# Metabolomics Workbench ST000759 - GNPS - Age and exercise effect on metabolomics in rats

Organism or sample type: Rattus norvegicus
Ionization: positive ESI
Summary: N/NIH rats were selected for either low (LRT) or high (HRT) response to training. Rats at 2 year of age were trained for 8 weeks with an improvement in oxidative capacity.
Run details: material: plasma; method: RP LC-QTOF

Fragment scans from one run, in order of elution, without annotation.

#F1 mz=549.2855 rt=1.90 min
Peak	Mass	relative abundance [%]
1	59.0624	26
2	86.0994	4
3	104.1087	25
4	105.1100	8
5	119.0878	23
6	120.0911	9
7	125.0007	5
8	133.0647	9
9	184.0738	64
10	185.0795	14
11	263.1252	8
12	264.1287	5
13	307.1197	4
14	366.3080	5
15	398.2041	12
16	412.1821	3
17	412.2032	5
18	434.2177	5
19	435.1779	9
20	437.2003	13
21	488.2935	3
22	489.2010	5
23	489.2423	16
24	489.3238	3
25	490.2410	62
26	531.3591	36
27	531.4540	3
28	532.2791	100

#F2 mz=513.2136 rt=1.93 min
Peak	Mass	relative abundance [%]
1	184.0756	6
2	185.0782	4
3	186.0773	5
4	457.1532	100
5	495.3504	3
6	496.4057	6
7	513.2152	33

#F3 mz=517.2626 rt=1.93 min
Peak	Mass	relative abundance [%]
1	59.0639	2
2	100.1126	2
3	104.1084	5
4	105.0711	6
5	105.1109	3
6	119.0850	39
7	133.0628	8
8	198.0802	3
9	293.1040	7
10	327.2925	6
11	328.2914	7
12	397.1746	16
13	414.2717	8
14	457.2908	35
15	458.2929	76
16	500.2902	14
17	517.2614	100

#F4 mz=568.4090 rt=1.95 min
Peak	Mass	relative abundance [%]
1	104.1071	2
2	184.0732	15
3	492.3447	8
4	510.3549	100
5	568.4077	13

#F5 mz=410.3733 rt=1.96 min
Peak	Mass	relative abundance [%]
1	57.0749	4
2	59.0627	41
3	71.0954	1
4	84.0943	2
5	100.1108	5
6	135.1199	1
7	149.0242	4
8	151.0262	2
9	165.0896	1
10	166.0994	3
11	262.9734	3
12	336.2532	2
13	375.2582	16
14	393.2033	5
15	393.2985	6
16	393.3069	2
17	393.3293	9
18	410.3727	100

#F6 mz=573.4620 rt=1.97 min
Peak	Mass	relative abundance [%]
1	89.0612	2
2	100.1100	1
3	104.1046	1
4	105.1108	1
5	133.0850	2
6	134.0893	1
7	135.0903	1
8	177.1113	1
9	178.1176	1
10	179.1229	1
11	184.0719	2
12	279.2262	1
13	279.2403	1
14	330.1986	1
15	372.2197	2
16	372.2396	3
17	373.2319	11
18	374.2294	10
19	453.1886	2
20	457.1544	12
21	513.1764	5
22	513.2181	2
23	513.3205	4
24	532.3532	1
25	533.3404	2
26	537.4357	2
27	555.3680	1
28	555.4418	6
29	556.4370	5
30	573.4658	100

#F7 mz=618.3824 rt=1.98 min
Peak	Mass	relative abundance [%]
1	88.1137	18
2	119.0860	1
3	474.2588	1
4	531.2739	3
5	533.3339	1
6	533.3540	1
7	601.3519	1
8	618.3790	100

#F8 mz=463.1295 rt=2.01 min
Peak	Mass	relative abundance [%]
1	73.0474	2
2	149.0482	7
3	167.0500	4
4	207.0318	45
5	223.0650	51
6	265.0164	5
7	266.9971	15
8	281.0519	100
9	297.0809	38
10	341.0193	6
11	355.0694	51
12	371.1064	25
13	445.1291	10

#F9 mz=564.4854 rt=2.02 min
Peak	Mass	relative abundance [%]
1	76.0796	1
2	83.0895	1
3	100.1136	11
4	119.0848	6
5	133.0643	2
6	219.1764	1
7	235.1501	1
8	279.1274	4
9	279.2409	1
10	283.1811	5
11	284.1838	2
12	313.1231	2
13	339.2502	4
14	340.2464	1
15	389.3376	1
16	413.1986	6
17	419.3295	1
18	427.1681	1
19	433.3331	2
20	448.2059	3
21	457.1852	1
22	465.3707	2
23	493.4055	3
24	504.2570	6
25	504.3022	2
26	506.3413	1
27	506.3626	5
28	511.4157	4
29	529.2669	1
30	529.4220	14
31	546.4480	1
32	547.2697	13
33	547.3203	1
34	547.3805	1
35	547.4380	14
36	564.4814	100

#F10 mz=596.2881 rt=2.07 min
Peak	Mass	relative abundance [%]
1	88.0748	2
2	88.1133	27
3	100.1147	1
4	132.1381	1
5	184.0736	2
6	392.3722	1
7	406.3868	1
8	436.3524	1
9	497.4350	1
10	499.0871	2
11	511.1987	2
12	534.2881	1
13	536.1631	1
14	536.1965	3
15	536.2665	2
16	536.3183	2
17	543.4636	1
18	560.4752	11
19	561.4958	5
20	577.4888	2
21	578.3320	1
22	578.4822	12
23	579.1617	2
24	579.2047	1
25	579.2539	1
26	579.5028	2
27	596.2915	100

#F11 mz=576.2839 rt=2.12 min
Peak	Mass	relative abundance [%]
1	88.1137	63
2	119.0861	41
3	133.0648	9
4	235.1491	3
5	263.1272	16
6	307.1164	5
7	397.2015	17
8	411.1809	9
9	433.1565	2
10	531.2744	100

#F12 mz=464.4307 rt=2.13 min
Peak	Mass	relative abundance [%]
1	88.1134	100
2	102.1238	4
3	155.0119	6
4	171.1336	7
5	173.0287	6
6	207.0332	12
7	208.0316	12
8	223.0628	28
9	224.0600	18
10	266.9950	7
11	267.9993	6
12	281.0497	19
13	282.0518	44
14	287.1946	5
15	292.3001	97
16	297.0860	8
17	298.0879	20
18	310.3096	65
19	342.0194	5
20	356.0733	18
21	371.1026	7
22	372.1075	24
23	390.2819	12
24	401.3375	13
25	410.3519	4
26	411.3229	9
27	421.2653	6
28	429.3322	21
29	430.0652	4
30	430.0944	7
31	431.0844	5
32	446.1291	14
33	446.3018	66
34	447.2809	4
35	447.3449	10
36	464.4339	97
